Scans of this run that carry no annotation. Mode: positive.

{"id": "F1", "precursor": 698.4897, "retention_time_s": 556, "mass": [158.9650,226.9511,311.2887,362.9282,411.1564,430.9137,431.9099,465.2377,479.9633,498.9029,562.8667,566.8853,567.8965,575.7863,634.8691,664.4346,666.9220,669.9575,694.5121,694.9564,695.4389,698.4863], "int": [36,100,11,29,9,30,13,9,10,21,16,35,11,9,12,17,9,10,16,18,9,37]}

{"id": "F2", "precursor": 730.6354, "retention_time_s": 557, "mass": [320.8663,685.4337,686.4378,687.4421,688.4494,727.5047,728.0100,728.5060], "int": [4,63,100,33,6,11,4,6]}

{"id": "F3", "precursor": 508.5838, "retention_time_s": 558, "mass": [226.9453,254.2803,254.3069,255.2789,258.8203,270.3167,271.3221,276.1620,284.7296,316.8000,362.9205,371.1612,372.1539,372.1834,377.2760,378.4093,439.1432,440.1602,465.5518,506.5672,506.7605,508.5808], "int": [7,7,8,7,6,8,7,8,7,7,11,10,7,8,8,7,9,11,7,8,7,100]}

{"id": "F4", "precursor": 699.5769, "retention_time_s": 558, "mass": [158.9624,184.0630,218.9156,226.9512,294.9417,327.1405,362.9270,376.3296,430.9117,498.9031,566.8901,633.5364,645.7510,662.9000,664.4305,665.4326,684.7966,696.4323,697.3674,697.5599,697.7847,699.5694], "int": [23,8,7,72,9,7,47,7,100,28,19,8,8,7,12,7,9,13,8,9,8,48]}

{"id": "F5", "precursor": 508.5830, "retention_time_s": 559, "mass": [158.9642,194.9676,201.8658,211.2374,218.9242,243.9359,254.2812,256.2947,257.3015,268.9310,371.1576,373.2202,415.4240,439.1464,440.1485,443.3157,465.2764,489.8094,492.4776,505.4884,505.8150,508.5781], "int": [11,8,7,7,8,8,8,8,7,8,15,10,8,10,8,10,8,8,8,9,8,100]}

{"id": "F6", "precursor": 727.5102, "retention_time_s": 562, "mass": [685.4350,686.4389,687.4424,725.5469,727.5052], "int": [100,55,16,3,21]}

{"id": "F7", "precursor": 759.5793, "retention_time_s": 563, "mass": [216.9178,226.9508,362.9300,388.8536,405.1429,435.9111,532.7047,540.9114,624.8419,658.5583,727.5096,728.0114,728.9965,755.5317,755.8152,756.5388,756.8042,757.0290,757.5214,757.5813,758.0182,759.5750], "int": [3,15,3,3,3,3,3,4,3,3,8,6,3,4,4,4,4,4,3,3,6,100]}

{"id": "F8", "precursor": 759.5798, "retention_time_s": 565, "mass": [158.9629,213.0114,216.9181,226.9519,261.1434,351.0771,362.9280,420.8841,430.9143,446.8849,465.2042,556.8642,620.6152,626.8325,687.4448,701.4778,727.9950,728.5170,751.2519,757.4689,757.5178,759.5759], "int": [6,3,3,8,3,3,5,5,3,3,3,4,3,3,3,3,3,3,3,4,3,100]}

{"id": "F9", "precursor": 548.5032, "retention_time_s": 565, "mass": [148.1117,220.1304,243.9424,263.1216,298.3465,337.2669,370.8181,417.2193,430.9288,433.2803,478.9793,482.2687,510.8498,511.3246,512.8172,524.0038,530.6390,545.3767,545.3920,545.5720,546.3752,548.5018], "int": [7,8,7,8,7,11,7,7,7,7,9,7,9,8,8,7,8,14,7,7,13,100]}

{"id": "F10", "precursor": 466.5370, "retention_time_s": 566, "mass": [113.0237,158.9667,170.9575,226.9475,231.1875,274.9963,327.0223,352.2009,362.9249,397.2787,431.7827,432.9041,450.5318,455.8314,455.8738,463.1886,463.3397,463.4098,463.7748,464.3039,464.5148,466.5353], "int": [3,7,3,5,3,3,3,3,3,3,3,3,3,3,3,3,3,3,4,3,4,100]}

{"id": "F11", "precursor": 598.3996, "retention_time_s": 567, "mass": [158.9628,226.9507,294.9373,361.3236,362.9304,363.9286,430.9116,465.2227,479.8260,488.7992,495.5671,532.4791,534.3510,555.4497,562.3638,562.8713,563.3549,563.8701,566.8909,595.4036,596.6258,598.3994], "int": [30,75,29,9,22,8,40,11,10,10,11,14,9,14,23,9,9,19,19,16,22,100]}

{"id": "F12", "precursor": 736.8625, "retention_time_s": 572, "mass": [158.9633,159.9667,226.9521,227.9565,228.9529,265.1617,294.9371,320.8687,362.9275,430.9145,498.8941,551.4147,566.8867,589.4701,605.8863,634.8745,664.9390,691.4714,702.8679,703.8654,712.8054,733.5346], "int": [23,9,100,11,11,10,11,10,22,18,25,10,19,10,14,11,11,11,10,10,9,19]}

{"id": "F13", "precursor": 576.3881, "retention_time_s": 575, "mass": [226.9523,232.1227,237.1339,243.9238,254.2843,270.2805,284.2929,292.2258,318.0192,335.1720,354.3355,355.3364,373.1561,377.2137,540.3453,572.5599,573.3347,573.4042,574.0305,574.3214,574.4071,576.3828], "int": [16,10,9,9,9,8,9,10,9,9,13,9,9,10,17,10,14,13,11,12,12,100]}

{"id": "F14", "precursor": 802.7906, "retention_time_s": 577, "mass": [146.1181,158.9612,159.0368,226.9511,237.1183,271.1871,273.1471,294.9293,354.8884,362.9249,363.9338,430.9166,437.1858,453.1357,498.9019,499.8929,502.4189,558.5734,634.8745,709.3776,716.4656,734.6148], "int": [16,22,8,100,8,9,9,8,9,19,10,21,9,10,15,12,9,9,17,9,10,9]}

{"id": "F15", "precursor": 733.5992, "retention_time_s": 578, "mass": [158.9640,158.9862,160.9678,226.9494,227.9518,243.9485,247.2699,263.1247,294.9607,362.9313,430.9102,474.4430,498.9058,566.8938,616.3835,620.4316,634.5434,645.5819,665.5256,689.4599,731.5521,733.5941], "int": [35,12,10,100,18,10,10,13,12,21,37,13,15,13,13,12,11,14,15,11,13,17]}

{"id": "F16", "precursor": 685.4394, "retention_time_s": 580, "mass": [226.9520,253.1636,279.9826,362.9221,410.3677,411.0775,420.8831,430.9157,477.9843,546.4855,598.4008,621.4061,640.0671,642.4406,650.9202,654.8932,664.7639,681.4031,682.4666,683.1392,683.4350,685.4386], "int": [6,2,2,5,2,2,2,2,2,2,2,2,2,2,2,2,2,2,2,2,3,100]}

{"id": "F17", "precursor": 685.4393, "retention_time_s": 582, "mass": [85.1013,115.1115,226.9539,248.1541,362.9292,447.3029,460.4024,551.3386,566.7333,620.4226,620.9991,634.8967,650.4313,651.3930,653.7628,662.4669,674.7906,682.7748,683.4485,683.5034,683.7891,685.4387], "int": [2,2,6,2,3,2,2,2,2,3,2,4,2,2,3,3,3,2,4,3,2,100]}

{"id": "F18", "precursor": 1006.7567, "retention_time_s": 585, "mass": [158.9622,226.9525,301.2143,336.9332,362.9254,430.9098,432.9083,451.1953,494.5612,496.5789,498.8951,549.0365,557.8094,634.8735,653.2174,702.8604,785.4116,805.3345,870.7922,907.3071,940.8218,975.0921], "int": [13,100,9,11,22,21,10,10,10,10,11,9,9,15,9,10,10,10,10,11,10,10]}

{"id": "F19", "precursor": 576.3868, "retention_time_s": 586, "mass": [184.9450,226.9500,271.2479,282.3187,301.1700,327.3110,430.9245,439.1525,492.5599,507.1345,510.7664,541.3433,541.8342,554.0149,556.0261,573.4011,573.4542,573.9001,574.3953,574.5162,574.6774,576.3885], "int": [9,16,9,10,9,13,13,11,17,16,11,15,11,11,12,20,14,11,13,18,13,100]}

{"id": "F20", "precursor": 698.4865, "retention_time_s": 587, "mass": [158.9630,197.1923,215.1231,226.9526,263.1549,294.9459,311.2998,362.9308,402.3010,430.9139,498.9003,529.6651,566.8884,583.3781,600.4959,613.4156,631.0820,664.4411,683.0665,685.0494,695.5416,698.4845], "int": [21,7,8,100,7,7,11,23,7,52,9,7,41,8,10,9,8,10,8,7,8,23]}

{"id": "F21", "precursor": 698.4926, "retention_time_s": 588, "mass": [158.9640,226.9526,228.9667,289.9121,301.2048,311.2931,328.2191,354.3939,362.9279,430.9148,431.9187,455.2552,498.9047,566.8922,572.3856,600.4935,613.4605,634.8797,636.9445,664.4518,695.4446,698.4879], "int": [15,100,8,8,7,7,8,7,19,44,7,7,28,25,7,23,8,10,7,13,7,20]}

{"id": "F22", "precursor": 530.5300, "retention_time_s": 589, "mass": [158.9673,210.1152,226.9544,257.2394,258.8826,285.9448,362.9622,393.0909,403.6718,421.2268,431.9168,486.3880,496.8272,497.3242,498.9040,504.0210,515.1434,515.9342,527.3187,528.3524,528.5568,530.5291], "int": [4,3,20,3,2,2,2,3,2,3,2,2,3,3,4,3,3,2,2,2,3,100]}

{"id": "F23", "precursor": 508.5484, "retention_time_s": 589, "mass": [139.1111,200.9578,242.9347,256.2637,267.0239,284.2931,298.3144,354.3830,368.4098,371.1662,383.4723,401.0254,421.2285,422.4407,432.9389,445.8027,465.3784,499.6612,503.3466,505.8184,506.5627,508.5474], "int": [3,3,4,11,3,4,4,3,4,3,4,3,5,3,4,4,3,4,3,3,4,100]}

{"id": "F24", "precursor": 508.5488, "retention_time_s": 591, "mass": [102.0930,131.1262,155.0697,226.9570,255.2919,256.2628,270.2778,270.3156,284.2936,302.9745,312.0192,371.1572,403.3462,420.5064,439.1488,464.5223,474.3000,492.4567,504.2242,505.4399,505.8239,508.5450], "int": [2,2,1,2,1,8,2,2,2,1,2,3,1,2,4,1,2,1,2,2,2,100]}

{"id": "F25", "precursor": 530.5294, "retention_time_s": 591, "mass": [158.9639,184.8849,188.0998,226.9513,227.9552,277.1420,283.2611,330.1098,333.2192,362.9323,377.2107,430.9298,434.8727,441.2577,499.3164,527.8103,527.9475,528.3957,528.4305,528.5464,528.8853,530.5256], "int": [8,4,5,23,5,5,4,5,5,4,5,8,4,5,4,5,4,4,5,9,6,100]}

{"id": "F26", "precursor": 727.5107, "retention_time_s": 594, "mass": [132.9905,226.9549,227.9650,243.9400,252.8757,362.9255,369.1355,375.2204,389.8502,521.8671,591.5285,615.5026,685.4366,686.4396,686.7958,687.4414,688.4388,694.9344,723.9794,724.5899,725.3815,727.5102], "int": [6,8,5,5,4,5,5,4,4,5,4,4,100,37,4,16,6,4,4,4,6,18]}

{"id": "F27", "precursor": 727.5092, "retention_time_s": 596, "mass": [166.0856,216.9303,226.9517,318.8975,334.2448,420.8923,430.9185,517.4568,592.8696,606.0929,644.4031,659.5549,664.4293,685.4362,686.4386,687.4404,694.4329,706.8391,713.5848,723.5878,725.0186,727.5067], "int": [7,6,10,7,6,6,6,7,6,7,6,6,6,100,78,19,7,7,6,6,7,23]}

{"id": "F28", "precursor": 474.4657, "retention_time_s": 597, "mass": [158.9646,159.9724,175.0774,182.8988,200.9517,226.9558,269.9901,270.9752,338.8992,400.3983,435.4458,438.2741,471.3248,472.3355,472.4831,474.4648], "int": [7,9,9,10,10,9,10,9,8,9,9,12,7,23,18,100]}

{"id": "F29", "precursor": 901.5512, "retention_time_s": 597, "mass": [121.1600,158.9637,226.9518,283.9784,362.9256,396.3074,430.9119,465.3850,487.7386,559.2859,566.8860,591.2646,592.2583,626.8782,770.8555,838.8229,842.5519,883.5376,884.5293,897.1155,897.5922,901.5466], "int": [12,13,62,11,42,11,39,11,11,12,16,46,26,13,40,16,12,18,15,14,19,100]}

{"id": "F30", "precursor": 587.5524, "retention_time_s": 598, "mass": [142.1670,147.8750,158.9626,203.0760,226.9507,311.9323,312.9383,327.3327,330.2555,343.2257,352.8819,362.9289,393.1732,400.2004,401.2321,451.2513,521.1628,553.3819,584.8947,585.3120,585.3748,587.5501], "int": [8,7,8,9,9,16,8,11,8,8,8,8,9,8,9,9,8,8,11,8,12,100]}

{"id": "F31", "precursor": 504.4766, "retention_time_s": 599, "mass": [144.9662,158.9651,184.8909,226.9504,240.2280,252.8756,256.2599,263.1292,280.2358,284.2966,322.8620,369.1927,375.9067,435.1315,439.1561,463.4023,482.1614,501.3402,501.5199,502.3062,502.3374,504.4756], "int": [8,8,8,9,8,8,13,9,9,19,8,8,8,9,17,9,8,14,14,8,10,100]}

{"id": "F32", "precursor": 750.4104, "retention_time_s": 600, "mass": [140.9570,158.9647,226.9511,245.1195,383.0858,430.9153,444.8751,542.2693,684.5831,685.5966,686.6018,695.3491,709.3787,709.4959,710.3859,710.4687,711.3804,712.3821,746.8425,747.8578,747.9581,748.8479], "int": [10,13,46,10,10,15,11,9,13,11,11,10,100,9,62,17,65,31,20,23,10,18]}

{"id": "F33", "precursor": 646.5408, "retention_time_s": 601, "mass": [136.1112,140.9760,158.9639,222.1140,226.9519,232.9039,236.1250,282.3217,320.8557,430.9054,446.4504,465.2834,530.4595,547.5934,548.4706,591.0505,608.4285,629.6484,642.9701,643.4431,644.5232,646.5400], "int": [7,6,12,8,7,6,11,6,9,7,7,6,8,6,12,6,7,6,7,10,22,100]}

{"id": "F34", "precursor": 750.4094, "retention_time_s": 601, "mass": [158.9646,226.9518,245.2849,430.9098,494.5613,610.8262,620.4147,685.4526,686.5940,693.3458,694.3605,709.3816,710.3864,710.4951,711.3828,712.3815,713.3916,729.3597,746.8480,747.8571,748.8554,750.4177], "int": [8,12,5,7,7,5,5,6,9,8,5,100,55,5,61,25,8,5,21,11,6,7]}

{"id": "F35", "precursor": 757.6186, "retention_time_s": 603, "mass": [226.9501,236.7711,287.2042,390.9833,420.8744,466.5357,481.1493,552.4248,642.0488,708.1653,712.3870,713.3800,727.5082,731.1788,731.8461,753.5895,753.6584,753.9973,754.7241,755.1998,756.0587,757.6187], "int": [39,9,9,11,14,13,11,10,9,13,24,27,10,10,11,9,11,10,10,10,9,100]}

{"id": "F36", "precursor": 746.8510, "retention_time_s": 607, "mass": [693.3511,709.3848,710.3835,711.3859], "int": [7,100,33,13]}

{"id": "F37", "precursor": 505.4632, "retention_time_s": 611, "mass": [158.9620,184.8867,216.9296,226.9500,232.8933,256.2598,266.2943,322.2635,360.9932,363.7244,371.1617,372.3175,379.9125,437.1823,437.2281,439.1569,440.1632,463.3974,502.3466,503.3095,503.5329,505.4575], "int": [19,20,20,37,20,57,24,23,20,19,26,20,21,21,20,46,19,31,21,50,29,100]}

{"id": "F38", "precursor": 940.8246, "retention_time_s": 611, "mass": [158.9598,226.9506,362.9214,430.9140,504.2446,505.2615,506.2537,534.2651,535.2672,536.2635,579.2690,580.2645,581.2619,634.8759,639.2761,640.2800,918.5385,920.5630,936.5551,937.5593,937.7242,938.5568], "int": [8,54,10,16,13,7,7,6,8,7,11,8,7,9,22,12,7,11,84,100,7,32]}

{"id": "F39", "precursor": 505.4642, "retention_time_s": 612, "mass": [174.9397,226.9458,228.2337,236.9863,254.2965,254.8871,255.0206,256.2611,256.3029,284.2876,320.8496,371.1590,439.1496,440.1640,461.2708,468.5047,490.4693,502.5045,503.2707,503.4504,503.4974,505.4581], "int": [13,13,14,15,16,12,14,16,16,10,14,14,22,19,11,11,11,12,11,13,13,100]}

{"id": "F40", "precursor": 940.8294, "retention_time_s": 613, "mass": [75.0808,226.9498,362.9238,420.2189,430.9183,498.8969,506.2574,522.2770,534.2557,535.2646,566.8898,580.2545,638.2547,639.2707,640.2772,702.8505,770.8407,872.8196,919.5343,936.5525,937.5507,938.5678], "int": [10,29,15,10,11,11,11,9,8,9,16,11,11,19,9,15,17,9,9,80,100,31]}

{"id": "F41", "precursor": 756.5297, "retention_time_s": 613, "mass": [226.9522,227.9494,243.9385,273.1073,278.2086,430.9187,566.9332,640.5509,710.3702,710.4102,711.3776,712.3800,713.3810,715.4019,723.5453,752.3947,752.4859,753.4221,753.4875,754.6007,754.6690,756.5233], "int": [21,6,5,6,6,9,6,6,7,7,91,100,41,6,6,6,6,9,7,10,6,20]}

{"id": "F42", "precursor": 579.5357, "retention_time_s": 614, "mass": [122.0969,144.0088,226.9546,254.2812,282.3128,283.2675,284.2937,305.1429,430.9346,434.8929,446.9016,450.2015,479.4408,510.8451,511.2590,512.3845,576.3817,576.7568,576.8984,577.0757,577.3884,579.5300], "int": [12,9,18,8,14,9,20,8,8,8,10,10,8,9,9,8,24,8,8,8,15,100]}

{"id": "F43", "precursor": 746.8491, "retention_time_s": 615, "mass": [362.9221,693.3440,709.3798,710.3852,711.3784], "int": [3,5,100,28,13]}

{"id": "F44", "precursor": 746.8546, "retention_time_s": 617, "mass": [90.9780,157.0955,158.9682,200.9513,209.1428,226.9474,333.0695,336.9302,362.9284,409.8859,472.9136,607.4778,653.3160,659.2918,693.3454,702.8793,709.3786,710.3834,710.5157,711.3776,744.8323,746.8450], "int": [5,4,4,4,4,4,5,4,4,4,4,6,4,4,13,7,100,38,5,25,4,13]}

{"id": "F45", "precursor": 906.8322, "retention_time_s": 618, "mass": [158.9602,195.1899,226.9511,294.9351,362.9240,430.9124,431.9242,498.8969,531.2478,566.8885,634.8738,635.8854,702.8589,703.8773,770.8469,838.8484,839.9519,903.5532,903.7322,904.5847,904.6576,906.8259], "int": [15,9,100,10,37,55,12,30,10,21,35,15,36,8,30,10,8,22,13,13,8,12]}

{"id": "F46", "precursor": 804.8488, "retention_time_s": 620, "mass": [146.1190,158.9630,226.8836,226.9528,242.9231,271.3189,294.9394,362.9242,430.9148,459.3853,498.9073,543.8350,554.8468,566.8864,566.9636,635.8663,702.8731,735.5933,770.8224,801.6801,802.5946,802.7206], "int": [11,19,13,100,13,10,20,20,29,9,17,11,9,13,9,9,14,10,9,9,9,15]}

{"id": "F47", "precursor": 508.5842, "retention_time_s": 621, "mass": [102.0948,162.9507,226.9450,242.9208,254.2878,256.2623,270.3101,282.3144,285.2906,298.3091,362.9659,389.2590,439.1536,439.2362,441.3058,446.3169,464.5111,502.2415,505.4206,505.4560,505.5276,508.5793], "int": [4,6,4,7,9,8,4,4,4,4,5,4,5,4,5,5,5,4,6,5,10,100]}

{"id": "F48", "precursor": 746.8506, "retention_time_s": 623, "mass": [122.0967,158.9685,191.0390,226.9526,278.1923,314.1802,341.0114,430.9096,430.9463,466.5260,472.9236,554.5362,614.5141,628.4115,692.1156,709.3771,710.3796,711.3832,744.4750,744.6053,744.8268,746.8423], "int": [12,11,7,24,10,7,6,9,6,9,6,6,6,6,6,100,31,7,6,6,8,24]}

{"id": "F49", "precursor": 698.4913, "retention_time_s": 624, "mass": [158.9647,226.9505,227.9606,361.2124,362.9257,374.3052,382.3405,389.2430,422.8837,424.9077,430.9123,498.8965,554.3118,560.4952,566.8816,599.4609,604.3920,634.8729,664.4498,680.4908,696.9725,698.4821], "int": [21,100,8,7,18,6,7,7,6,6,39,10,6,10,30,6,6,15,7,8,8,15]}

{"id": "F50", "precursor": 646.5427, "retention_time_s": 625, "mass": [122.0707,123.9993,139.0254,152.0302,180.0605,222.1138,226.9527,236.1268,445.4385,446.4445,447.4458,478.4318,504.4330,545.5260,546.4483,546.5352,547.4549,548.4619,579.4495,580.4517,643.3883,646.5389], "int": [2,4,1,1,2,1,2,1,1,9,2,2,1,6,3,3,3,2,4,1,1,100]}

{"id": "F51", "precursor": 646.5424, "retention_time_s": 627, "mass": [122.0680,123.9995,152.0286,153.0378,180.0614,209.0973,236.1233,320.2249,446.4467,447.4491,478.4345,503.4269,504.4356,535.4176,545.5272,546.4506,546.5303,547.4550,548.4639,549.4708,579.4457,646.5381], "int": [2,2,1,1,1,1,1,1,5,3,2,2,1,2,10,3,3,2,4,1,3,100]}

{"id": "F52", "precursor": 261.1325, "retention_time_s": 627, "mass": [103.9530,135.1163,173.1024,178.9898,180.9861,188.9928,226.2154,259.0247,259.0730,259.2780,261.1321], "int": [8,7,6,8,13,10,10,5,7,8,100]}

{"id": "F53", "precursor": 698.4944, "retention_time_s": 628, "mass": [154.9876,158.9644,167.0275,202.9955,216.9207,226.9515,227.9486,294.9379,311.2896,362.9277,422.9576,425.1361,430.9122,430.9797,458.9411,488.8279,490.9553,566.8906,634.8702,664.9265,665.9358,698.4880], "int": [7,25,7,8,7,100,11,17,7,32,7,7,80,8,7,9,7,37,14,9,8,26]}

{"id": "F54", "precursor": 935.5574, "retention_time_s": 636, "mass": [226.9504,430.9178,503.2467,504.2495,505.2570,520.2404,534.2629,547.2333,552.2349,579.2642,605.2754,606.2816,607.2550,693.2935,694.2990,695.3009,831.5491,875.5662,901.5498,903.5560,933.5826,935.5566], "int": [21,10,100,29,16,11,10,9,8,7,10,18,25,60,23,10,7,8,11,8,30,84]}

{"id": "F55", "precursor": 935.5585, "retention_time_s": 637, "mass": [226.9512,362.9266,430.9168,492.2586,498.8909,503.2466,504.2514,505.2493,520.2460,547.2462,579.2653,606.2819,607.2593,608.2598,609.2667,634.8704,675.2787,693.2949,694.2960,901.5572,933.5741,935.5557], "int": [13,3,6,4,3,77,19,4,4,3,5,7,14,4,3,6,3,33,15,4,10,100]}

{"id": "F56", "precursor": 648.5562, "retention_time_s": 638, "mass": [123.9998,180.0584,226.9522,306.1980,348.2469,362.9307,378.9105,379.9125,430.9137,445.4350,446.4492,447.4514,447.8980,461.4153,478.4445,545.5201,548.4598,579.4572,611.4164,645.4799,646.5367,648.5546], "int": [10,8,9,6,7,6,7,9,7,9,22,8,6,7,6,12,7,7,6,7,42,100]}

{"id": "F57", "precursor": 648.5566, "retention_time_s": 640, "mass": [123.9983,139.0236,152.0317,158.9644,226.9499,250.1417,278.1699,379.9093,446.4475,447.4505,447.9058,478.4369,494.5697,503.4297,521.5927,546.4529,548.4590,577.4697,645.4919,645.5767,646.5367,648.5555], "int": [10,9,10,7,14,9,8,7,11,14,10,9,7,9,8,6,12,7,7,9,23,100]}

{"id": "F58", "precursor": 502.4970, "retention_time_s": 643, "mass": [144.0719,162.9469,200.9553,226.9544,227.9525,228.9514,229.0093,268.9691,294.9418,298.9751,301.9865,320.8601,339.7773,362.9230,363.9232,374.9515,389.8354,430.9140,439.1507,456.8499,500.5212,502.5001], "int": [8,7,7,93,24,19,8,9,8,9,9,8,8,20,9,7,8,11,7,9,17,100]}

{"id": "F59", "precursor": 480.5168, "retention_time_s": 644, "mass": [144.1726,184.9294,200.2441,201.0024,205.0234,227.0091,228.2900,242.9827,254.8956,265.2070,276.0171,277.0232,285.0841,345.3163,401.4909,412.2219,445.4752,449.1330,450.0572,450.3907,477.5328,478.9034], "int": [61,48,45,47,55,63,67,54,63,49,53,49,69,48,53,46,61,47,54,55,100,46]}

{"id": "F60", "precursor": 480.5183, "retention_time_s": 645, "mass": [102.1379,195.1700,199.1920,214.2572,227.0616,248.2725,300.8576,331.0064,333.8807,369.3763,369.4413,371.3505,381.9020,398.0843,403.4677,411.3901,412.1741,444.9389,469.8396,473.8476,477.4637,478.7482], "int": [69,71,74,76,100,67,66,63,96,70,63,61,61,59,61,61,66,61,63,59,76,89]}

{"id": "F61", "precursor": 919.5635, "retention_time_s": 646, "mass": [159.0371,227.0622,243.0377,363.1051,371.3413,372.0628,439.6895,455.7309,477.4840,487.4492,503.4808,547.5001,783.3511,832.9449,833.9555,859.9461,875.9966,876.9866,877.9955,887.8931,901.9803,902.9752], "int": [22,100,21,38,28,21,21,25,32,24,51,28,23,60,66,34,34,25,26,23,40,68]}

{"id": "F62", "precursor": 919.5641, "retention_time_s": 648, "mass": [227.0605,363.1003,431.1223,465.4482,477.4873,492.4541,503.4815,504.4872,521.5019,547.5006,815.9395,816.9402,832.9493,833.9564,834.9548,860.9459,874.9675,875.9962,876.9889,901.9778,902.9828,903.9872], "int": [27,15,16,14,14,29,61,25,12,14,24,15,100,39,15,14,16,37,24,83,53,15]}

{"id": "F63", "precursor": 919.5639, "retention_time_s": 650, "mass": [227.0592,363.1055,492.4461,501.4740,503.4861,504.4933,547.5013,565.5152,607.5435,788.9338,815.9367,816.9401,832.9492,833.9505,841.9359,859.9484,875.9890,876.9924,877.9973,901.9803,902.9872,903.9862], "int": [24,16,38,17,37,35,19,18,21,17,24,22,100,49,24,19,35,34,16,91,71,20]}

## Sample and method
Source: Cyanobacteria
Acquired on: maXis
Preparation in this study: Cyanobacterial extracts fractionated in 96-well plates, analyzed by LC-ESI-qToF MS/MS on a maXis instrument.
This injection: method: LC-ESI-qToF MS/MS, maXis
Project: Cyanobacteria
